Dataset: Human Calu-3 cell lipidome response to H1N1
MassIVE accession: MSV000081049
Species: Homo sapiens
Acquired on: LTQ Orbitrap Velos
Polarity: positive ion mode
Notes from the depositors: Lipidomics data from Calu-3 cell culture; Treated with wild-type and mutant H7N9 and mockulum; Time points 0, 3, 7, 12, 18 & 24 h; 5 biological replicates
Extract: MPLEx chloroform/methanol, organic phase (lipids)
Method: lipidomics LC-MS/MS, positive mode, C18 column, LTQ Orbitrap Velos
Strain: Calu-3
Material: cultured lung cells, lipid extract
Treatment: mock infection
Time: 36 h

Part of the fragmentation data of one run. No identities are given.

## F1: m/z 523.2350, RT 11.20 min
**High (40-100%)** 505.1686
**Mid (10-40%)** 338.2683, 385.2922, 425.1717, 465.2538, 479.1308
**Low (0-10%)** 175.1007, 202.1932, 211.0075, 264.2533, 315.0757, 337.3146, 369.1635, 403.4587, 418.3019, 460.9893, 463.2773, 467.2452, 480.5720, 481.2379, 486.9193, 505.8221

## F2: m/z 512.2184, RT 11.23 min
**High (40-100%)** 456.2484, 495.3832
**Mid (10-40%)** 455.1345, 467.3862, 494.2344, 503.3519
**Low (0-10%)** 195.0659, 327.2623, 348.8110, 395.1465, 400.1171, 409.2183, 414.0769, 430.0396, 431.9312, 434.9290, 452.2865, 457.0429, 468.2387, 470.1533, 482.7258, 490.3261

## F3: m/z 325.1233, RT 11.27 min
**High (40-100%)** 105.0160, 297.0842
**Mid (10-40%)** 205.0184, 307.0862
**Low (0-10%)** 196.9572, 215.1891, 219.0496, 221.0827, 229.1011, 247.0897, 265.0602, 269.1132, 279.0163, 281.1454, 282.8305, 289.1328, 293.2038

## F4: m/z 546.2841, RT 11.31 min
**High (40-100%)** 528.2897
**Mid (10-40%)** 361.2607, 441.2552
**Low (0-10%)** 242.0205, 269.1811, 287.2116, 374.3590, 399.2586, 417.2192, 448.2771, 459.2618, 472.2773, 516.2634, 529.4284, 537.9871

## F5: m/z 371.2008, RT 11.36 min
**High (40-100%)** 181.0258, 182.0291, 183.0301
**Mid (10-40%)** 147.1162, 195.0356, 315.1353
**Low (0-10%)** 148.1197, 149.1222

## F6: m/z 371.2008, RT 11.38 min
**High (40-100%)** 181.0120, 181.9826, 182.9557, 315.0825
**Low (0-10%)** 149.0947, 240.8763, 268.2828, 311.0484, 353.2099, 354.9498

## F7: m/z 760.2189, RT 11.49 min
**High (40-100%)** 675.1932, 733.2001
**Mid (10-40%)** 184.0619
**Low (0-10%)** 281.1448, 282.1366, 283.0857, 429.0607, 431.1988, 504.1099, 505.1644, 575.5785, 605.6371, 606.6534, 700.0872, 711.5258, 716.1075, 724.3741, 728.9908, 734.0997, 741.9266, 743.0757, 751.0747

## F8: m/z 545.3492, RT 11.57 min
**High (40-100%)** 440.1986, 458.3296, 527.2494
**Mid (10-40%)** 208.0561, 447.3050, 485.0404, 515.2131, 526.5278
**Low (0-10%)** 377.2422, 387.2703, 424.9743, 439.4319, 457.3228, 460.2240, 460.8924, 471.0558, 473.0465, 488.9878, 501.0925, 509.4256, 513.3109, 528.2496

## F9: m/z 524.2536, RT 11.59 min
**High (40-100%)** 469.0530
**Mid (10-40%)** 507.2656, 508.2953, 516.3010
**Low (0-10%)** 239.1022, 318.1006, 353.3919, 381.3960, 387.2119, 393.3294, 425.1640, 427.4080, 428.1390, 440.2672, 452.1551, 464.2345, 465.1074, 480.4691, 481.0807, 482.1093, 490.1119, 494.8561

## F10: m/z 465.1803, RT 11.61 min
**High (40-100%)** 387.1806, 433.1928
**Mid (10-40%)** 409.1534
**Low (0-10%)** 331.2698, 369.2251, 377.1900, 388.3097, 407.2597, 421.2455, 423.8626, 434.1621, 447.2847

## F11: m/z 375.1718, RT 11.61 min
**High (40-100%)** 263.0469, 319.1096, 375.1721

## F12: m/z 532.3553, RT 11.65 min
**High (40-100%)** 375.1714, 431.2337
**Mid (10-40%)** 487.2963
**Low (0-10%)** 319.1084, 532.3536

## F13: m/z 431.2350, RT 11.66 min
**High (40-100%)** 98.9842, 319.1087, 375.1714
**Mid (10-40%)** 208.9527
**Low (0-10%)** 105.0334, 146.9815, 210.9497, 263.0456, 285.2401

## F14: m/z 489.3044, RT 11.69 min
**High (40-100%)** 376.1749, 377.1776
**Mid (10-40%)** 433.2403
**Low (0-10%)** 103.0614, 206.0535, 319.1075, 320.1120, 321.1150, 334.2870, 360.3985, 375.1733, 432.2380, 433.1508, 463.3973, 489.3012

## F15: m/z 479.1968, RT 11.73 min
**High (40-100%)** 369.1446
**Mid (10-40%)** 423.0593, 447.1260
**Low (0-10%)** 339.2931, 367.0274, 383.2094, 391.0904, 401.1832, 423.9872, 461.2276

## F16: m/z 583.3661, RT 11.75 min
**High (40-100%)** 525.2518
**Mid (10-40%)** 97.0761, 543.2532
**Low (0-10%)** 100.0520, 145.1567, 149.0107, 191.9874, 212.8680, 270.2947, 320.1106, 375.1663, 431.2293, 496.1934, 497.1941, 500.9380, 535.9877, 561.2584

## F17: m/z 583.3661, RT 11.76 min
**High (40-100%)** 525.2955, 565.2762
**Mid (10-40%)** 523.1406, 539.0176, 566.3080
**Low (0-10%)** 219.1272, 395.3044, 454.2123, 476.8935, 478.0419, 496.3137, 497.1691, 501.1884, 509.2110, 511.2570, 520.0956, 524.0139, 528.3765, 547.2660, 551.1526, 553.2598, 568.3575

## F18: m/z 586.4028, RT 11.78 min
**High (40-100%)** 526.2679, 569.3843
**Mid (10-40%)** 487.2681, 488.2569, 525.3054, 527.2428, 530.1432, 544.4551, 545.3039, 568.2957, 577.6877
**Low (0-10%)** 353.0974, 363.3944, 473.8011, 476.1553, 481.3130, 499.2047, 528.4252, 542.2830, 550.4279, 551.4859, 563.3361

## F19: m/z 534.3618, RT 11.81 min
**High (40-100%)** 489.2375
**Mid (10-40%)** 433.2546, 478.2364, 488.2649
**Low (0-10%)** 370.0110, 432.3370, 433.9714, 437.1813, 458.7404, 474.1002, 475.0542, 477.2422, 489.9707, 490.8444, 516.2803, 517.3380

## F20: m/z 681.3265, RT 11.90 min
**High (40-100%)** 195.0215, 395.3852, 625.3421, 637.3341, 663.1176
**Mid (10-40%)** 173.8660, 209.2528, 410.2553, 508.1996, 566.2088, 571.1204, 586.2575, 607.2813, 610.3160, 618.7352, 619.5302, 623.2971, 652.4110, 664.2444, 665.1516, 666.3871, 669.0729

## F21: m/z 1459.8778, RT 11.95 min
**High (40-100%)** 605.6230, 1129.4150, 1151.6552, 1234.7430, 1355.7534, 1399.8619, 1405.5760, 1417.5503, 1426.1589, 1429.3523, 1440.0819, 1443.8231
**Mid (10-40%)** 287.0141, 1137.7457, 1371.2607, 1392.0905, 1406.5217, 1445.4570

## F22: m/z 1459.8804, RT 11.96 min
**High (40-100%)** 1195.3562, 1415.5110, 1417.2245, 1442.4340, 1450.8384
**Mid (10-40%)** 443.1095, 973.6598, 1102.5743, 1211.4750, 1259.2322, 1400.9838, 1403.5883, 1427.0934, 1431.9954, 1435.0033, 1452.9362
**Low (0-10%)** 853.0333, 1220.0059, 1423.2078

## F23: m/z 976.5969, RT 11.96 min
**High (40-100%)** 375.1708, 376.1746, 377.1773
**Mid (10-40%)** 378.1805, 431.2335, 432.2375, 433.2409, 434.2425
**Low (0-10%)** 104.1063, 282.1310, 319.1086, 320.1126, 321.1156, 325.1262, 329.8237, 375.6548, 488.2955, 489.3015, 519.0809, 657.8778, 659.8589, 810.4364

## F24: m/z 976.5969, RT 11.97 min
**High (40-100%)** 376.1760, 432.2620, 488.3438, 489.3238, 490.3179
**Mid (10-40%)** 375.1522, 377.1559, 378.1876, 431.2802, 433.2726, 434.2636, 487.3372
**Low (0-10%)** 263.0677, 264.0961, 265.0636, 319.1303, 320.1004, 321.1107, 958.4142

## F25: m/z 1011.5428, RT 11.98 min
**High (40-100%)** 955.4698, 1011.5321
**Mid (10-40%)** 899.4063, 956.4723
**Low (0-10%)** 139.8519, 154.0725, 161.9637, 232.0935, 236.8158, 272.1023, 317.0772, 363.8027, 373.2336, 395.7932, 431.2098, 505.7102, 531.2568, 543.2542, 580.9318, 843.3442, 855.0352, 900.4083

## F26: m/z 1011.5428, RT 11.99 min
**High (40-100%)** 955.5297, 956.5225
**Low (0-10%)** 510.3813, 531.3072, 547.4500, 685.0956, 814.4368, 878.0634, 899.5332, 905.4712, 938.4851, 966.6602, 976.8213, 982.8593, 986.1082, 993.0415

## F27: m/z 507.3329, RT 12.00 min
**High (40-100%)** 490.4461
**Mid (10-40%)** 364.2878, 448.3203, 489.8306
**Low (0-10%)** 168.9978, 195.1961, 213.0091, 224.9775, 266.2980, 271.0685, 311.2302, 332.0940, 365.3596, 369.3979, 383.2122, 419.4286, 420.5154, 433.1326, 462.9489, 487.2655, 491.4585, 503.4922

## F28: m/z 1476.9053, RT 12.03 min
**High (40-100%)** 992.7086, 1223.2214, 1400.6368, 1415.1509, 1417.5374, 1419.7205, 1431.1604, 1449.7656, 1459.5217, 1460.6223, 1474.8451
**Mid (10-40%)** 663.1368, 1111.3708, 1245.3824, 1272.5354, 1366.2413, 1367.7975, 1375.0568, 1388.7968, 1407.7142, 1418.3917, 1474.0828

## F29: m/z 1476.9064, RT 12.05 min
**High (40-100%)** 632.9866, 806.5197, 811.7003, 990.3765, 1246.4120, 1285.5594, 1296.8326, 1330.8192, 1370.3246, 1405.2310, 1415.6287, 1420.2637, 1421.5596, 1434.2786, 1440.0808, 1444.0848, 1451.4312, 1458.6244, 1470.7043
**Mid (10-40%)** 903.2947, 1095.4792, 1455.5715

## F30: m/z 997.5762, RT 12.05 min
**High (40-100%)** 509.2779, 510.2814, 511.2852
**Mid (10-40%)** 941.4954, 959.5093
**Low (0-10%)** 100.0391, 107.9530, 246.0519, 303.9167, 355.0942, 359.1304, 452.8226, 564.2131, 960.5256

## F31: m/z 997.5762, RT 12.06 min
**High (40-100%)** 940.6384, 941.5098
**Mid (10-40%)** 510.2224, 940.0044, 942.5586
**Low (0-10%)** 509.3197, 511.2835, 511.9083, 685.1964, 789.2297, 817.9071, 884.4912, 885.3983, 903.7338, 937.3701, 958.6066, 959.8013, 960.5831, 973.2544, 979.3743, 980.3700, 987.3224

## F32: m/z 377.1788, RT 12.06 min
**High (40-100%)** 264.0500, 265.0522, 321.1151
**Mid (10-40%)** 263.0465, 320.1125, 377.1777
**Low (0-10%)** 91.0544, 117.0098, 119.0860, 284.2953, 319.1067

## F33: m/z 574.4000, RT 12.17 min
**High (40-100%)** 351.2494, 481.1992, 487.5586, 518.2919, 556.2930
**Mid (10-40%)** 276.2524, 291.1831, 389.3959, 420.1075, 427.3569, 445.7708, 472.9948, 489.1258, 514.2186, 514.8414, 524.0433, 528.3702, 542.0393, 555.1960, 557.2454, 564.6692, 565.7960

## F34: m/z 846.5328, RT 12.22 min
**High (40-100%)** 360.2509, 661.6182, 700.1704, 786.4014, 810.3768, 828.4098, 842.4724
**Mid (10-40%)** 490.9913, 562.4067, 564.2391, 597.2224, 646.2122, 706.5779, 742.5228, 743.3622, 748.6666, 771.4701, 784.3903, 790.6594, 803.2626, 813.7463, 838.6985

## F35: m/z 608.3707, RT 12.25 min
**High (40-100%)** 548.3019, 553.2427, 590.9897
**Mid (10-40%)** 489.2812, 496.9893, 534.5218, 549.2498, 550.3400, 551.3407, 552.3262
**Low (0-10%)** 243.9145, 365.3482, 463.3424, 493.4062, 507.3075, 519.8529, 533.6264, 546.4383, 564.5104, 579.2114, 581.1918, 588.3941

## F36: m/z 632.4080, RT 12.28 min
**High (40-100%)** 293.3259, 572.2830
**Mid (10-40%)** 208.1603, 236.1950, 278.3123, 291.1918, 303.1875, 331.3603, 332.1787, 342.3924, 349.2975, 496.3298, 533.1175, 543.4080, 557.3560, 573.2217, 574.3096, 576.1520, 591.1614, 614.3711, 615.3348, 617.5078

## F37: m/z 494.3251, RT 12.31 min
**High (40-100%)** 183.9931, 476.2480
**Mid (10-40%)** 439.1589
**Low (0-10%)** 369.2635, 438.1594, 439.8032, 477.1837

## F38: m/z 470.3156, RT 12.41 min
**High (40-100%)** 386.0165, 406.1956, 452.2548, 453.2455
**Mid (10-40%)** 151.0771, 200.8463, 328.9267, 440.8203

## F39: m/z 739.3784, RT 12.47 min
**High (40-100%)** 455.3654, 496.8460, 531.4417, 641.5187, 642.4158, 679.8442, 696.3988, 703.2043, 720.5281, 721.4855, 725.1415, 727.8043
**Mid (10-40%)** 253.1051, 473.1376, 583.2731, 605.5157, 682.1421, 683.4545, 723.3967, 730.0391, 735.3119, 737.1931

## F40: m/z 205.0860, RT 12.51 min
**High (40-100%)** 121.1012, 149.1326, 159.1154, 190.0764, 203.0849
**Mid (10-40%)** 116.1332, 170.0182, 173.0754, 179.0083, 201.1945

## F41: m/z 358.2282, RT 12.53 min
**High (40-100%)** 356.3116
**Mid (10-40%)** 184.0478, 266.2704, 343.1000
**Low (0-10%)** 271.9557

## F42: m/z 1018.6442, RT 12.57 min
**High (40-100%)** 531.2908, 532.2710
**Mid (10-40%)** 692.4185, 958.3390, 1000.4268
**Low (0-10%)** 490.2280, 654.3820, 858.2029, 908.7328, 915.6316, 926.7932, 931.6633, 956.4519, 957.1388, 963.7157, 978.3156, 980.6669, 986.9078, 989.7502, 1001.5952, 1014.0281, 1016.6196

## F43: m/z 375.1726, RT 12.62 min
**High (40-100%)** 263.0464, 319.1089, 375.1715

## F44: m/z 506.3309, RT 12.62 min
**High (40-100%)** 376.1753, 377.1780, 433.2406, 489.3021
**Mid (10-40%)** 104.1069, 375.1523, 432.2408
**Low (0-10%)** 184.0720, 189.0569, 199.1010, 238.9494, 248.0945, 263.0374, 309.9782, 315.6857, 319.0939, 394.0098, 429.2041, 431.2233, 447.1877, 504.3256

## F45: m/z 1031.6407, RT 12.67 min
**High (40-100%)** 975.4418, 976.4469
**Mid (10-40%)** 375.1527, 431.2111, 531.2682, 919.3807, 920.3795
**Low (0-10%)** 101.8800, 135.9824, 277.8997, 319.1005, 372.7951, 373.1583, 392.9179, 405.7476, 468.1522, 490.9067, 533.9999, 544.2294, 680.5859, 842.2625, 929.4152

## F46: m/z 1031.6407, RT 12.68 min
**High (40-100%)** 975.4534
**Mid (10-40%)** 545.2894, 974.6594, 976.4304, 1015.3425
**Low (0-10%)** 528.1557, 868.5299, 918.6288, 919.5996, 926.4840, 928.5153, 929.3871, 971.6869, 972.9354, 973.6056, 987.6790, 989.3229, 1001.5735, 1009.3635, 1012.9452, 1013.6052, 1014.4222

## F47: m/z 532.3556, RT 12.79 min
**High (40-100%)** 375.1726, 376.1752, 432.2373
**Mid (10-40%)** 431.2338, 488.3000
**Low (0-10%)** 195.0024, 319.1055, 320.1112, 322.9071, 339.2879, 347.9241, 369.1806, 474.8698, 487.2997

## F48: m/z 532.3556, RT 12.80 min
**High (40-100%)** 488.3031
**Mid (10-40%)** 432.2236, 487.3832
**Low (0-10%)** 376.2069, 431.2117, 516.4326

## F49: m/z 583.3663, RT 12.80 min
**High (40-100%)** 525.2523
**Mid (10-40%)** 97.0760, 543.2533
**Low (0-10%)** 219.0514, 313.1839, 326.0691, 326.2270, 376.1559, 393.0971, 397.1385, 461.1689, 551.6962

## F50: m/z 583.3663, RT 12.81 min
**High (40-100%)** 525.2819
**Mid (10-40%)** 565.3207
**Low (0-10%)** 169.0580, 339.3685, 340.3204, 341.3475, 411.3271, 429.5125, 464.5309, 478.4027, 479.1751, 482.3034, 487.4048, 512.6018, 523.2579, 527.3380, 539.2303, 554.4332, 559.7842, 563.3645, 566.3520, 574.1399

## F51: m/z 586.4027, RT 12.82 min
**High (40-100%)** 526.2410, 586.4020
**Mid (10-40%)** 487.3591, 525.2492, 527.2227, 545.2360, 568.1959, 569.3990
**Low (0-10%)** 363.3780, 428.4354, 488.3858, 499.4098, 513.4197, 522.2858, 529.4485, 530.2352, 531.1603, 542.2563, 544.2229, 547.2451, 563.2963, 565.4332

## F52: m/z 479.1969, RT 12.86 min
**High (40-100%)** 423.2483
**Mid (10-40%)** 369.1989, 435.1223, 447.2854, 461.0946
**Low (0-10%)** 163.1065, 209.0124, 210.1790, 244.0639, 367.2138, 381.1927, 391.1201, 442.3832

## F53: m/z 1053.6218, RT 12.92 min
**High (40-100%)** 997.4235, 1009.8092, 1032.0791, 1035.8162, 1036.6223
**Mid (10-40%)** 477.2603, 551.1279, 567.3286, 585.3753, 616.2992, 659.6514, 785.4659, 812.4891, 831.5455, 925.6510, 995.4955, 1003.0088, 1005.4139, 1011.5685, 1022.8097, 1027.0034, 1039.1210

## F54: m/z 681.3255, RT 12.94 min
**High (40-100%)** 195.0633, 268.2695, 385.3046, 423.4334, 571.2479, 598.3615, 609.5563, 619.3466, 621.1893, 625.3087, 637.9893, 663.4506
**Mid (10-40%)** 213.0983, 295.2058, 437.4802, 510.1691, 519.3783, 579.1700, 607.1586, 621.9846, 626.8218, 676.2573

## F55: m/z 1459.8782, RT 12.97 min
**High (40-100%)** 453.3223, 773.2175, 973.7371, 1016.0620, 1173.4987, 1175.7058, 1302.4711, 1315.4639, 1332.9697, 1355.0602, 1399.2041, 1403.1758, 1414.9686, 1430.8055, 1442.5612, 1452.0728
**Mid (10-40%)** 443.4172, 547.2071, 745.5142, 1350.6337, 1401.4718, 1423.5496

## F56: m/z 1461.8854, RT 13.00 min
**High (40-100%)** 1456.3026, 1461.8862
**Mid (10-40%)** 443.2637, 634.8463, 691.7448, 975.5847, 1043.2744, 1131.4543, 1221.9806, 1228.5820, 1254.0397, 1376.8724, 1379.4718, 1402.4850, 1403.6744, 1408.9540, 1414.8756, 1418.2664, 1427.6438, 1431.8011, 1443.5281, 1457.0688

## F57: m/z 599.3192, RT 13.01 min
**High (40-100%)** 487.3589, 543.3320
**Mid (10-40%)** 263.2496, 325.2834, 361.0173, 398.8396, 488.3417, 569.4329, 591.1957
**Low (0-10%)** 261.2371, 302.9966, 313.3100, 366.0542, 455.0433, 480.9706, 497.0069, 523.4380, 525.0964, 544.2680, 555.6436, 579.3922, 582.5107

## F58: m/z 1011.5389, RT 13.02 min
**High (40-100%)** 1011.5336
**Mid (10-40%)** 955.4693
**Low (0-10%)** 101.0011, 115.0430, 115.0475, 140.9228, 186.1963, 286.1642, 389.6643, 509.2782, 531.2587, 547.2272, 706.9002, 827.9678, 945.5744, 956.4682

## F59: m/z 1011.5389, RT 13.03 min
**High (40-100%)** 955.6179, 956.5194
**Mid (10-40%)** 547.3430, 975.8152, 993.3762, 994.4541
**Low (0-10%)** 375.2153, 439.3525, 465.1917, 525.0435, 532.3422, 766.3722, 837.3779, 839.9689, 848.5554, 880.2119, 899.7791, 900.4240, 924.5477, 950.7480, 957.2018, 1006.8030

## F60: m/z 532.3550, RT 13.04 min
**High (40-100%)** 375.1719, 431.2344
**Mid (10-40%)** 487.2968
**Low (0-10%)** 319.1091, 532.3546

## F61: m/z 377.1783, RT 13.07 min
**High (40-100%)** 321.1152, 377.1778
**Mid (10-40%)** 264.0499, 265.0522, 320.1123
**Low (0-10%)** 263.0462, 319.1081, 321.0223

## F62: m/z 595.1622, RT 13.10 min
**High (40-100%)** 415.2187, 539.1445, 565.2529
**Mid (10-40%)** 279.1812, 283.0655, 335.2721, 389.0511, 407.0878, 483.0797, 509.1010, 566.2644, 577.2767
**Low (0-10%)** 215.1442, 222.9736, 271.2592, 357.1352, 445.3526, 449.3099, 489.3610, 507.4159, 540.2399, 576.4418

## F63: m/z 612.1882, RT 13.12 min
**High (40-100%)** 510.3248, 556.2900
**Mid (10-40%)** 322.0478, 357.0474, 409.1974, 448.1722, 452.0573, 465.4964, 539.2968, 549.2730, 552.1530, 553.2421, 554.2925, 555.1233, 580.1934, 593.1430, 594.2244, 599.0248, 600.1431
**Low (0-10%)** 263.8018, 525.4230, 595.2984
